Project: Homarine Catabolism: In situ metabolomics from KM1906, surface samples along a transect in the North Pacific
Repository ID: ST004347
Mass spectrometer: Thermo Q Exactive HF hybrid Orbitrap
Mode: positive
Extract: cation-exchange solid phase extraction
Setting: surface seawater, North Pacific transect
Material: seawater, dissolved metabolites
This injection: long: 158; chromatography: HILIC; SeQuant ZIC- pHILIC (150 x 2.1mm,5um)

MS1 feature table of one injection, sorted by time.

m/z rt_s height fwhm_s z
106.053 685 1.6e4 10 -
304.937 685 1.5e4 22 -
259.951 686 1.7e4 11 -
381.893 686 1.4e4 10 -
435.854 687 1.6e4 8 -
193.134 687 1.4e4 22 -
139.027 688 6.0e4 65 -
204.087 688 2.1e4 17 -
458.914 688 1.4e4 7 -
217.004 689 1.5e4 39 -
133.061 691 2.7e4 27 -
139.112 691 1.5e4 8 -
374.041 692 3.4e4 15 -
155.043 694 3.1e4 21 -
86.097 694 3.0e4 7 -
107.061 694 2.9e4 11 -
578.971 694 2.0e4 10 -
135.067 694 1.9e4 22 -
73.040 694 1.8e4 7 -
89.060 694 1.7e4 42 -
100.040 694 1.6e4 18 -
102.067 694 1.6e4 56 -
84.081 694 1.5e4 7 -
189.087 694 1.5e4 19 -
101.080 694 1.5e4 7 -
452.018 694 1.5e4 14 -
239.128 694 1.4e4 27 -
509.011 695 5.6e4 15 1
60.058 695 5.5e4 183 -
96.056 695 5.3e4 8 -
85.052 695 4.7e4 16 -
120.056 695 4.5e4 7 -
316.955 695 4.2e4 78 -
416.052 695 3.1e4 14 -
103.051 695 2.8e4 18 -
433.032 695 2.5e4 13 -
125.082 695 2.0e4 65 -
144.081 695 1.9e4 21 -
652.934 695 1.9e4 13 -
97.051 695 1.7e4 22 -
333.129 695 1.7e4 10 -
481.003 695 1.7e4 10 -
430.037 695 1.6e4 8 -
416.065 695 1.5e4 9 -
95.019 695 1.5e4 23 -
106.066 695 1.5e4 14 -
212.986 695 1.4e4 24 -
430.997 695 5.8e4 15 -
705.105 695 5.0e4 11 -
268.250 695 3.4e4 133 -
103.062 695 3.1e4 26 -
473.056 695 2.3e4 14 -
564.985 695 2.2e4 15 -
188.948 695 2.0e4 92 -
396.395 695 2.0e4 20 -
384.403 695 1.8e4 69 -
115.087 695 1.7e4 18 -
356.280 695 1.6e4 21 -
530.993 696 4.5e4 17 -
727.087 696 3.8e4 9 -
634.966 696 3.5e4 16 -
391.012 696 2.9e4 14 -
556.989 696 2.8e4 17 -
749.067 696 2.7e4 10 -
496.979 696 2.3e4 16 -
765.072 696 2.3e4 10 -
230.065 696 2.2e4 130 -
152.128 696 2.1e4 38 -
412.994 696 1.6e4 13 -
186.185 696 1.6e4 47 -
188.128 696 1.6e4 31 -
117.066 697 4.0e4 23 -
415.018 697 2.1e4 16 -
358.202 697 1.9e4 33 -
771.050 697 1.8e4 8 -
256.166 697 1.7e4 6 -
612.985 697 1.6e4 5 -
109.065 697 1.5e4 13 -
398.023 698 4.5e4 17 -
570.985 698 2.7e4 13 -
284.295 698 1.5e4 8 -
130.065 698 1.4e4 16 -
72.045 699 1.7e4 50 -
648.963 700 2.5e4 16 -
116.053 700 1.5e4 7 -
656.949 700 1.5e4 16 -
183.102 700 1.4e4 7 -
209.154 701 1.4e4 7 -
210.930 703 1.7e4 22 -
101.080 703 1.5e4 20 -
340.866 703 1.5e4 9 -
274.932 704 1.6e4 14 -
338.870 705 4.4e4 43 -
301.885 705 1.6e4 8 -
140.107 705 1.5e4 26 -
272.143 705 1.5e4 22 -
165.068 706 1.8e4 32 -
121.076 706 1.7e4 34 -
340.349 706 1.5e4 10 -
381.298 706 1.5e4 26 -
129.957 707 1.9e4 46 -
360.324 707 1.6e4 33 -
384.359 707 1.6e4 36 -
360.150 708 2.5e4 53 -
227.572 708 1.9e4 73 -
304.937 708 1.6e4 13 -
278.995 709 2.9e4 36 -
212.936 709 1.4e4 7 -
318.896 710 2.2e4 40 -
191.128 710 1.5e4 27 -
128.107 710 1.5e4 61 -
420.332 711 2.0e4 17 -
201.033 711 1.6e4 17 -
100.040 711 1.5e4 67 -
215.961 711 1.5e4 19 -
113.060 712 1.4e4 6 -
120.004 713 2.5e4 15 -
219.936 713 1.9e4 48 -
88.040 713 1.7e4 24 -
255.978 713 1.5e4 7 -
152.128 714 1.5e4 10 -
159.996 715 1.6e4 7 -
352.909 716 3.3e4 35 -
143.107 716 1.5e4 22 -
313.984 717 1.7e4 34 -
60.058 718 5.5e4 69 -
166.065 718 2.4e4 125 -
116.053 718 1.8e4 32 -
105.034 718 1.5e4 40 -
294.973 719 6.5e4 126 -
479.864 719 2.5e4 47 -
556.843 719 2.4e4 23 -
374.854 719 2.1e4 76 -
256.166 719 1.9e4 21 -
261.952 719 1.9e4 25 -
420.332 719 1.8e4 4 -
121.076 719 1.6e4 18 -
212.986 719 1.6e4 46 -
116.082 719 1.6e4 26 -
460.855 719 1.4e4 23 -
275.928 720 6.2e4 81 -
382.877 720 5.4e4 42 -
401.887 720 4.8e4 44 -
358.877 720 2.6e4 38 -
106.972 720 2.5e4 18 -
195.088 720 1.9e4 28 -
398.914 720 1.9e4 41 -
574.853 720 1.6e4 43 -
431.883 721 2.0e4 18 -
227.573 721 1.7e4 28 -
147.081 721 1.7e4 22 -
139.050 721 1.7e4 22 -
258.916 721 1.4e4 11 -
124.041 722 3.0e4 53 -
84.045 722 2.4e4 20 -
340.867 722 1.6e4 22 -
358.201 722 1.5e4 8 -
399.891 723 4.6e4 45 -
159.065 723 1.5e4 18 -
139.112 723 1.4e4 7 -
130.050 724 3.4e4 14 -
66.035 724 1.9e4 5 -
314.147 724 1.7e4 24 -
202.180 724 1.4e4 102 -
140.021 725 3.4e4 114 -
299.943 725 2.5e4 49 -
301.885 725 1.7e4 25 -
276.928 725 1.5e4 19 -
102.055 725 1.5e4 24 -
214.006 725 1.4e4 4 -
315.921 726 5.9e4 81 -
63.064 726 3.4e4 71 -
302.882 726 1.7e4 41 -
157.029 727 4.2e4 94 -
274.894 727 3.9e4 44 -
456.883 727 2.1e4 30 -
480.863 727 1.8e4 41 -
285.119 727 1.7e4 12 -
476.891 727 1.7e4 32 -
353.266 727 1.6e4 17 -
126.053 727 1.5e4 42 -
197.009 727 1.4e4 19 -
120.973 727 2.8e4 46 -
192.024 727 2.3e4 15 -
457.880 727 2.3e4 8 -
322.867 727 2.0e4 50 -
298.909 727 2.0e4 40 -
202.934 727 2.0e4 43 -
92.071 727 1.9e4 82 -
165.068 727 1.8e4 26 -
212.936 727 1.7e4 28 -
172.097 727 1.7e4 84 -
249.185 727 1.6e4 7 -
380.859 728 2.7e4 32 -
274.910 728 2.7e4 60 -
183.975 728 2.7e4 25 -
220.926 728 2.6e4 41 -
452.881 728 1.8e4 41 -
321.914 728 1.7e4 40 -
402.884 729 3.1e4 46 -
171.960 729 2.2e4 16 -
304.937 729 2.2e4 25 -
212.033 729 1.9e4 15 -
360.181 729 1.5e4 12 -
393.958 729 1.5e4 9 -
268.893 730 3.9e4 33 -
141.074 730 2.4e4 14 -
143.011 730 2.1e4 74 -
212.212 730 1.6e4 7 -
334.090 730 1.4e4 5 -
151.097 731 1.5e4 13 -
159.077 732 6.4e4 15 -
142.948 733 1.8e4 40 -
162.053 734 2.4e4 12 -
296.918 734 2.2e4 21 -
482.837 735 2.2e4 25 -
378.905 735 1.5e4 11 -
314.886 736 2.5e4 75 -
199.991 736 1.7e4 9 -
136.950 737 3.6e4 48 -
178.009 737 3.4e4 14 -
106.053 738 1.5e4 15 -
189.060 741 2.7e4 16 -
455.085 743 2.0e4 17 -
206.103 743 1.9e4 19 -
141.091 743 1.8e4 39 -
116.082 743 1.6e4 14 -
159.065 743 1.4e4 8 -
392.960 743 1.8e4 56 -
212.212 743 1.7e4 18 -
128.082 743 1.7e4 245 -
329.280 743 1.5e4 11 -
86.097 744 2.9e4 22 -
277.098 744 2.8e4 7 -
415.102 744 1.8e4 10 -
755.044 744 1.7e4 18 -
396.395 744 1.6e4 38 -
96.045 745 5.2e4 20 -
96.056 745 4.4e4 12 -
120.056 745 4.1e4 10 -
85.052 745 3.9e4 6 -
477.105 745 3.8e4 9 -
629.093 745 2.9e4 11 -
107.061 745 2.7e4 6 -
417.126 745 2.4e4 15 -
433.134 745 2.2e4 13 -
70.041 745 2.0e4 16 -
505.093 745 2.0e4 11 -
340.349 745 1.8e4 108 -
113.046 745 1.6e4 7 -
178.123 745 1.6e4 23 -
252.046 745 1.5e4 62 -
102.046 745 1.5e4 8 -
381.298 745 1.5e4 15 -
462.124 746 3.5e4 14 -
495.116 746 3.2e4 12 -
815.284 746 2.5e4 11 -
186.185 746 2.4e4 9 -
459.095 746 1.8e4 14 -
142.996 746 1.6e4 25 -
238.108 746 1.6e4 10 -
147.080 746 1.6e4 9 -
136.062 746 1.5e4 24 -
462.147 746 1.5e4 7 -
433.104 747 6.6e4 16 -
398.125 747 4.2e4 14 -
545.111 747 4.0e4 13 -
649.109 747 2.5e4 18 -
212.165 747 1.8e4 57 -
142.038 747 1.8e4 13 -
747.269 747 1.7e4 9 -
144.081 747 1.5e4 24 -
730.300 748 5.3e4 10 -
726.348 748 4.4e4 10 -
460.125 748 3.9e4 15 -
418.160 748 3.6e4 13 -
123.056 748 2.4e4 23 -
161.129 748 2.0e4 36 -
392.117 748 2.0e4 18 -
356.280 748 1.7e4 32 -
139.112 748 1.5e4 36 -
213.160 748 1.5e4 14 -
400.222 749 6.2e4 14 -
588.234 749 5.2e4 13 -
337.153 749 5.1e4 13 -
375.139 749 4.2e4 14 -
370.184 749 3.4e4 7 -
89.042 749 2.9e4 11 -
455.123 749 2.1e4 20 -
374.137 749 2.1e4 15 -
153.091 749 1.8e4 47 -
125.096 749 1.7e4 33 -
141.074 749 1.7e4 7 -
725.344 749 1.6e4 8 -
140.107 749 1.6e4 32 -
284.295 749 1.5e4 8 -
581.080 749 1.5e4 8 -
198.149 750 2.0e4 81 -
520.176 751 2.4e4 11 -
227.572 751 1.8e4 19 -
146.093 751 1.5e4 8 -
155.118 751 1.5e4 13 -
250.129 752 2.0e4 11 -
148.112 752 1.7e4 34 -
101.080 752 1.4e4 35 -
537.145 753 2.9e4 11 -
481.120 753 2.1e4 18 -
111.081 753 1.8e4 62 -
191.128 753 1.6e4 24 -
178.123 753 1.4e4 13 -
515.163 754 4.5e4 11 -
627.145 754 2.4e4 8 -
182.997 754 1.9e4 12 -
673.096 754 1.8e4 16 -
288.290 754 1.6e4 61 -
106.053 754 1.5e4 10 -
543.162 755 5.6e4 10 -
264.007 755 4.8e4 15 -
176.067 756 2.1e4 14 -
305.040 756 1.8e4 9 -
66.035 756 1.6e4 62 -
265.041 757 4.8e4 15 -
202.033 757 4.2e4 13 -
227.082 757 2.1e4 10 -
311.057 758 6.6e4 11 -
224.014 758 4.9e4 13 -
333.039 758 4.7e4 10 -
571.151 758 4.3e4 8 -
226.047 758 3.1e4 14 -
208.050 758 2.9e4 12 -
544.214 758 2.0e4 10 -
158.118 758 1.9e4 23 -
98.061 758 1.8e4 100 -
362.970 758 1.7e4 10 -
243.059 758 6.7e4 12 -
242.025 758 2.6e4 15 -
346.066 758 2.3e4 11 -
396.395 758 1.8e4 30 -
355.021 758 1.7e4 9 -
444.962 758 1.6e4 6 -
248.030 758 1.4e4 11 -
549.169 759 4.8e4 10 -
77.039 759 2.9e4 38 -
383.010 759 2.5e4 9 -
329.979 759 2.2e4 16 -
593.134 759 1.6e4 9 -
88.088 759 1.4e4 20 -
151.097 760 1.6e4 11 -
361.028 761 2.1e4 9 -
204.979 761 2.0e4 13 -
227.572 761 1.7e4 79 -
217.998 761 1.6e4 12 -
213.160 761 1.4e4 11 -
293.031 762 3.2e4 13 -
236.039 762 2.4e4 16 -
232.969 762 2.2e4 13 -
194.007 762 1.8e4 11 -
141.074 762 1.8e4 19 -
113.060 762 1.5e4 58 -
102.034 762 1.5e4 14 -
190.057 763 5.3e4 14 -
258.021 763 4.1e4 14 -
215.988 763 3.4e4 10 -
73.077 763 1.8e4 95 -
273.986 764 3.0e4 15 -
280.003 764 2.4e4 9 -
218.990 764 1.7e4 11 -
512.945 764 1.6e4 6 -
140.126 764 1.5e4 31 -
314.147 764 1.4e4 13 -
252.004 765 1.8e4 11 -
170.154 765 1.5e4 8 -
165.068 765 1.5e4 16 -
172.024 766 3.6e4 15 -
175.027 766 2.4e4 13 -
202.934 766 2.0e4 77 -
197.009 766 1.9e4 20 -
254.950 767 1.7e4 9 -
334.090 767 1.6e4 9 -
148.112 767 1.6e4 11 -
278.969 769 2.9e4 11 -
278.995 769 1.9e4 33 -
274.894 770 3.3e4 60 -
375.887 770 2.1e4 53 -
117.066 770 1.5e4 9 -
212.033 770 1.5e4 19 -
240.919 771 6.7e4 75 -
378.863 771 3.9e4 38 -
552.871 771 3.5e4 47 -
556.843 771 2.2e4 45 -
106.972 771 2.2e4 91 -
438.829 771 2.0e4 17 -
171.960 771 1.7e4 43 -
360.852 771 1.7e4 33 -
301.885 772 1.7e4 44 -
212.055 772 1.6e4 11 -
106.053 772 1.5e4 30 -
208.191 772 1.4e4 7 -
275.928 774 4.2e4 61 -
338.870 774 2.9e4 50 -
